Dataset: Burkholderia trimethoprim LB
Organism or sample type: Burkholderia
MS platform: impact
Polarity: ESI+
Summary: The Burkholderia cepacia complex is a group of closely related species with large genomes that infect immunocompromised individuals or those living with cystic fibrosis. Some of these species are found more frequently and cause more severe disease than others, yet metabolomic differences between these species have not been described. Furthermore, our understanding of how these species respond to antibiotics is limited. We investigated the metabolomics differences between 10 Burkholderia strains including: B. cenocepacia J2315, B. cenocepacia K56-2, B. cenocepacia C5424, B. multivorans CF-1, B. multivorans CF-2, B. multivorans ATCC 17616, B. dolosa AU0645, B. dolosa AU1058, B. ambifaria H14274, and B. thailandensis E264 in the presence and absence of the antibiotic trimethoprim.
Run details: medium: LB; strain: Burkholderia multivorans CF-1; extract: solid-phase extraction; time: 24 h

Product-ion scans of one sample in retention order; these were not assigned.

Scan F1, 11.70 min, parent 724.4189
123.066 6
176.105 5
206.115 5
298.178 5
312.194 6
390.242 4
414.241 7
432.251 93
433.255 26
434.259 5
648.402 50
649.406 25
650.411 6
724.417 100

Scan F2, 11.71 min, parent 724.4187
123.065 8
206.115 5
298.178 7
312.193 5
390.241 4
414.241 6
432.251 100
433.254 26
648.401 56
649.405 26
650.411 5
724.417 87

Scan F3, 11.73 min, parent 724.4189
123.065 4
206.115 4
312.193 6
390.241 7
414.241 5
432.251 100
433.255 27
648.402 70
649.405 33
650.408 7
724.418 49

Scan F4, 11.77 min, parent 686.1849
161.006 4
263.052 4
291.047 100
292.051 24
293.049 4
308.052 5
318.113 18
319.117 5
323.074 22
362.099 6
364.118 8
394.074 4
686.182 14

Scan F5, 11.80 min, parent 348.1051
318.058 48
319.064 10
332.074 49
333.080 35
334.084 11
346.172 5
348.105 100

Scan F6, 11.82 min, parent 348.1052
272.052 4
300.047 5
318.058 45
319.062 9
332.074 43
333.079 33
334.082 6
348.105 100

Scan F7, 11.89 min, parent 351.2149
108.993 6
183.028 7
333.203 34
351.214 100

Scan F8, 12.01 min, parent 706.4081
125.058 2
206.115 4
223.170 5
510.333 4
630.390 52
631.394 21
632.394 5
706.405 100

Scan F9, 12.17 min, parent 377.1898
146.059 5
174.091 7
175.097 6
188.107 7
258.185 90
259.192 100
260.196 17
290.158 10
313.171 5
333.200 8
377.187 18

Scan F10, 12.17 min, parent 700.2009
259.075 16
271.076 17
272.081 23
302.082 11
304.105 27
305.062 22
317.103 10
330.113 20
362.084 44
363.090 11
364.099 23
408.088 100
409.093 22
700.194 39

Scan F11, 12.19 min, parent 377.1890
146.060 5
174.091 10
175.098 4
188.106 12
258.185 100
259.192 95
260.197 17
290.157 10
313.174 6
333.199 8
377.189 21

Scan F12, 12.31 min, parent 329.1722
329.172 100

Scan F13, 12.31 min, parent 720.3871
123.065 5
176.104 8
206.115 7
241.121 6
314.173 5
354.110 5
404.220 6
644.370 12
676.394 5
678.190 11
720.385 100

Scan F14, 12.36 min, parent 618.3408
312.157 100
313.160 18
329.172 40
330.175 6

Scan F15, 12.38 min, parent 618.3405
312.156 100
313.159 18
329.171 39
330.174 9

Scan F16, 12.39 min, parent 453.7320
120.044 100
121.047 8
153.127 17
162.055 12
176.002 4
209.083 7
227.095 4
284.132 15
290.174 12
302.143 17
320.152 11

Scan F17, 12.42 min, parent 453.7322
120.044 100
121.047 6
153.128 14
162.056 10
227.096 4
228.173 5
284.133 18
290.174 11
302.142 13
320.152 11

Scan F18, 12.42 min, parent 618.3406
312.156 100
313.159 18
329.171 39
330.174 7

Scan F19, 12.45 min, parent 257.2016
132.012 5
171.091 5
172.100 15
173.107 9
176.003 8
185.108 8
194.012 5
257.202 100

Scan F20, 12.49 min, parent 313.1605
189.078 38
213.078 31
214.086 45
227.094 32
242.118 26
298.181 36
313.161 100

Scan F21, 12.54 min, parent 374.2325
146.060 6
160.077 7
161.083 10
172.076 4
173.085 8
178.051 5
188.070 14
189.080 8
201.081 8
216.064 7
374.233 100

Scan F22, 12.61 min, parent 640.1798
288.102 19
316.096 100
317.101 28
318.104 5
330.113 8
348.068 36
349.073 6
351.153 6
640.178 36

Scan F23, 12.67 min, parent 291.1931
92.050 5
120.045 100
138.055 14
153.127 10
291.193 90

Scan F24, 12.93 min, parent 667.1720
319.066 11
334.090 100
335.093 19
336.089 6
667.170 35

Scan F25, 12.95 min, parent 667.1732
319.065 14
334.089 100
335.092 21
336.087 5
667.170 34

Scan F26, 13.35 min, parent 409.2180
134.059 5
148.076 15
260.201 100
261.204 18
377.191 6

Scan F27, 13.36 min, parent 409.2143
134.060 5
138.001 4
148.076 13
156.011 5
260.201 100
261.204 19
377.189 8

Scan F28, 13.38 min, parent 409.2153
134.060 7
148.076 14
156.011 6
260.201 100
261.204 17
377.189 6

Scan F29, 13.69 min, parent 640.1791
261.074 10
271.061 10
289.069 13
291.048 74
292.051 13
292.097 23
306.072 34
307.074 10
317.063 46
318.113 16
319.042 12
334.066 23
349.088 100
350.092 23

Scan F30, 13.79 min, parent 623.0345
286.178 27
351.959 27
393.970 38
455.986 32
475.992 42
477.990 45
540.005 100
558.015 35
623.029 95

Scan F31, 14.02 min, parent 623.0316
310.180 25
351.958 25
393.970 39
415.972 27
475.993 25
477.988 35
540.005 81
623.031 100

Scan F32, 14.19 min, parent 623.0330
393.970 34
455.987 36
475.996 42
477.990 45
540.006 92
558.018 36
623.032 100

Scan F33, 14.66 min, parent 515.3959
95.086 7
112.028 40
131.001 19
223.049 29
231.143 46
240.150 6
295.195 26
313.206 15
331.216 10
350.258 100
350.759 43
351.262 11
387.243 22
515.395 44

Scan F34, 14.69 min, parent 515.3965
85.101 8
112.028 30
131.001 15
223.048 26
231.143 38
295.195 23
313.204 15
331.215 7
350.257 100
350.758 39
351.260 12
387.242 20
405.252 5
515.394 40

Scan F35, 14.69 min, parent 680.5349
231.143 7
350.258 43
350.760 17
351.261 5
353.266 100
354.269 16
515.395 17
515.897 11

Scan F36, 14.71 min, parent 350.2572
81.069 7
95.085 8
112.028 22
131.001 51
149.012 10
223.050 14
231.142 11
239.236 17
295.194 43
296.196 8
313.204 32
313.274 17
331.214 13
350.256 100

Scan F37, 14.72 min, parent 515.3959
85.101 7
112.028 38
131.001 18
223.049 24
231.142 53
240.149 7
295.194 22
313.205 16
331.215 8
350.257 100
350.758 34
351.260 10
387.240 20
515.395 40

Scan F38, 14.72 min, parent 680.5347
231.143 8
350.258 43
350.759 17
351.260 4
353.265 100
354.269 16
515.395 18
515.896 12
516.398 4

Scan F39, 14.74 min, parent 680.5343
115.087 7
231.143 5
350.258 25
350.759 10
353.266 100
354.269 17
515.395 12
515.897 9

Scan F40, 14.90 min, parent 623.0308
393.970 34
413.978 23
455.989 24
477.990 46
540.010 71
558.016 34
623.031 100

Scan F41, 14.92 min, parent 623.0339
331.953 25
351.958 25
393.971 37
475.992 32
477.990 49
540.007 76
558.015 27
623.029 100

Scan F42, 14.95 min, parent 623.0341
331.956 27
393.970 46
413.977 41
455.987 30
475.993 39
477.990 43
540.006 91
558.019 37
623.028 100

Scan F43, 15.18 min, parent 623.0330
331.952 27
393.970 46
475.995 35
477.993 36
540.005 70
558.014 41
623.032 100

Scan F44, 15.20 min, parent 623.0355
393.969 36
413.976 28
415.972 32
475.994 29
477.990 47
540.006 100
558.013 22
623.033 88

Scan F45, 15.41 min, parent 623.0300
289.943 25
393.970 44
413.977 29
415.972 30
455.989 28
477.990 36
540.007 70
558.015 28
623.032 100

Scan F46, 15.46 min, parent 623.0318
331.953 17
393.970 26
415.970 23
455.985 27
475.992 29
477.993 35
540.007 82
558.015 28
623.030 100

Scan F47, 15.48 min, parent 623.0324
393.974 37
455.987 28
475.993 27
477.990 42
540.007 78
558.015 30
623.032 100

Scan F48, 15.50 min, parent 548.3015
119.085 100
120.088 8
133.064 16
135.082 5
263.129 10
397.203 6
531.273 16
532.275 6

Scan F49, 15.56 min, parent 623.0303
289.943 31
331.956 29
393.969 26
413.976 35
475.992 27
477.992 58
540.006 83
558.019 29
623.031 100

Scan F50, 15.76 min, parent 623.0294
393.971 39
413.973 23
475.993 35
477.990 50
540.007 96
558.017 32
623.028 100

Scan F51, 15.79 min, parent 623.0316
331.953 34
393.970 30
413.976 34
415.971 33
475.991 39
477.992 49
540.005 100
623.033 100

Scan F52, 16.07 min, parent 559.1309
112.028 33
131.001 6
223.051 7
378.289 23
378.791 15
559.131 100

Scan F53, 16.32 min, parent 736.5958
378.289 27
378.791 12
381.297 100
382.301 18
557.442 13
557.944 9
558.445 5

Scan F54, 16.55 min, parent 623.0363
351.963 35
413.976 29
475.991 29
477.990 43
540.005 75
623.033 100

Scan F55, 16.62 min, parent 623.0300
269.935 27
329.962 26
331.954 31
393.970 36
415.972 27
455.985 34
475.994 24
477.987 46
540.006 100
623.030 93

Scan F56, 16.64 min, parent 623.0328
393.967 35
455.987 28
475.992 37
477.988 50
540.004 100
623.034 100

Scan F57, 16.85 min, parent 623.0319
393.970 36
455.987 35
475.990 23
477.990 43
540.006 94
623.031 100

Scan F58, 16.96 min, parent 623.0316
475.993 27
477.988 34
540.006 67
623.030 100

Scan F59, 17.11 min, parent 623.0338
393.970 54
477.988 41
540.009 81
558.012 42
623.035 100

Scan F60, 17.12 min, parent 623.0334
477.991 39
540.007 100
558.015 29
623.030 94

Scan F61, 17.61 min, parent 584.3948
146.097 4
206.190 5
232.206 10
244.207 9
262.217 100
263.221 16
289.179 10
584.393 18

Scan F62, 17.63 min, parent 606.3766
244.205 64
245.209 13
262.216 10
311.163 4
345.167 23
346.171 4
356.219 9
401.194 3
606.375 100

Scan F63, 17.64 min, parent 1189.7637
262.215 7
345.167 15
356.219 4
606.375 100
607.378 39
608.382 9
1189.762 12

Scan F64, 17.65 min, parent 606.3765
244.206 71
245.210 13
262.216 12
311.162 5
345.167 28
346.171 5
356.219 14
606.375 100

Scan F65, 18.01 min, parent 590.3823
95.086 3
244.206 45
245.209 11
262.216 27
263.221 5
311.161 6
329.172 57
330.176 11
340.224 12
590.381 100

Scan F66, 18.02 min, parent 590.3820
146.096 4
244.206 74
245.209 15
262.217 35
263.220 7
284.198 4
311.163 8
322.178 4
329.172 72
330.176 15
340.224 15
385.198 4
590.380 100

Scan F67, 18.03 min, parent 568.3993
167.034 5
206.190 5
232.206 8
244.206 8
262.216 100
263.219 17
289.180 9
568.398 17

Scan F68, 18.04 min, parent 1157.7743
244.206 5
262.216 17
284.199 5
329.172 43
330.177 6
340.225 15
385.198 6
590.381 100
591.384 37
592.388 7
1157.770 11

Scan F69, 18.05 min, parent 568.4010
146.096 4
167.034 5
206.191 5
232.206 8
244.205 9
262.216 100
263.220 17
289.180 9
568.397 20

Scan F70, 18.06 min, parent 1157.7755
244.206 4
262.216 15
329.171 39
330.176 8
340.225 12
385.199 4
590.380 100
591.383 34
592.388 5
1157.769 10

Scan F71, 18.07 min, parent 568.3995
146.097 5
167.034 5
206.191 4
232.205 7
244.206 8
245.210 4
262.217 100
263.220 18
289.180 6
568.399 18

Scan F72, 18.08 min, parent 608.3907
106.065 5
246.221 70
247.225 11
345.167 10
358.237 13
608.392 100

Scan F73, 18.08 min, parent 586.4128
208.205 7
246.220 6
262.216 5
264.232 100
265.235 19
289.180 17

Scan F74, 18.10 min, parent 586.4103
208.206 7
244.207 5
246.221 7
262.217 5
264.232 100
265.235 17
289.180 15

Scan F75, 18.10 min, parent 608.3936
106.066 5
246.223 67
247.224 16
345.169 16
358.236 11
608.392 100

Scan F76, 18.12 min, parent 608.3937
106.065 4
246.221 66
247.225 15
264.233 6
311.161 7
345.168 26
346.171 8
358.236 10
608.392 100

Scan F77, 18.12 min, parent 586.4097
208.206 6
244.206 7
246.221 6
262.216 6
264.232 100
265.236 18
289.180 17

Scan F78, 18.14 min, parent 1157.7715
262.217 9
329.172 14
340.225 12
385.201 5
590.382 100
591.384 37
592.388 9
1157.770 6

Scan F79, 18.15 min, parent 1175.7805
244.205 5
262.219 5
264.231 6
329.174 14
340.226 12
345.168 10
385.200 5
590.382 100
591.385 37
592.392 7
608.392 66
609.396 24
1175.787 23

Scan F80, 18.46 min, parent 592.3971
106.065 7
246.222 72
247.226 14
264.232 21
265.235 4
286.212 3
311.162 8
324.194 5
329.172 75
330.176 13
342.241 20
343.242 4
385.199 4
592.396 100

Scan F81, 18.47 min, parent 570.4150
208.206 7
246.222 7
264.232 100
265.235 16
289.180 17

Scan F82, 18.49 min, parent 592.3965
106.066 5
246.222 71
247.224 12
264.232 21
265.236 4
311.162 8
324.194 4
329.173 73
330.176 14
342.241 17
343.244 4
385.200 4
592.397 100

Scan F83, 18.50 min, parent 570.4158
208.206 5
246.222 8
264.232 100
265.235 18
289.180 16

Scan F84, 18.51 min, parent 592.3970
106.065 5
246.221 74
247.225 15
248.235 3
264.232 20
265.235 3
311.162 9
324.195 4
329.172 76
330.176 16
342.241 19
345.167 4
385.199 4
592.396 100

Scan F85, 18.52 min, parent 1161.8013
246.221 5
264.234 10
286.215 4
329.173 67
330.177 12
342.241 20
343.246 6
385.199 8
592.397 100
593.400 39
594.404 8
1161.803 27

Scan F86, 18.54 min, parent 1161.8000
246.222 4
264.234 8
286.214 4
329.172 49
330.177 10
342.240 19
385.200 7
592.397 100
593.400 35
594.403 8
1161.803 24

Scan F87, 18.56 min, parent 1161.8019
264.234 5
329.174 24
342.243 17
385.197 6
592.397 100
593.400 43
594.403 7
1161.801 16

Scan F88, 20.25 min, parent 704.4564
119.086 3
419.184 2
563.500 3
704.457 100

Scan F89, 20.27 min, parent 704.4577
563.502 6
564.509 3
704.457 100

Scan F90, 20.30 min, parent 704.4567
563.504 7
704.460 100

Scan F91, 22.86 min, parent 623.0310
393.970 35
455.989 31
475.994 26
477.988 45
540.005 81
558.016 35
623.034 100
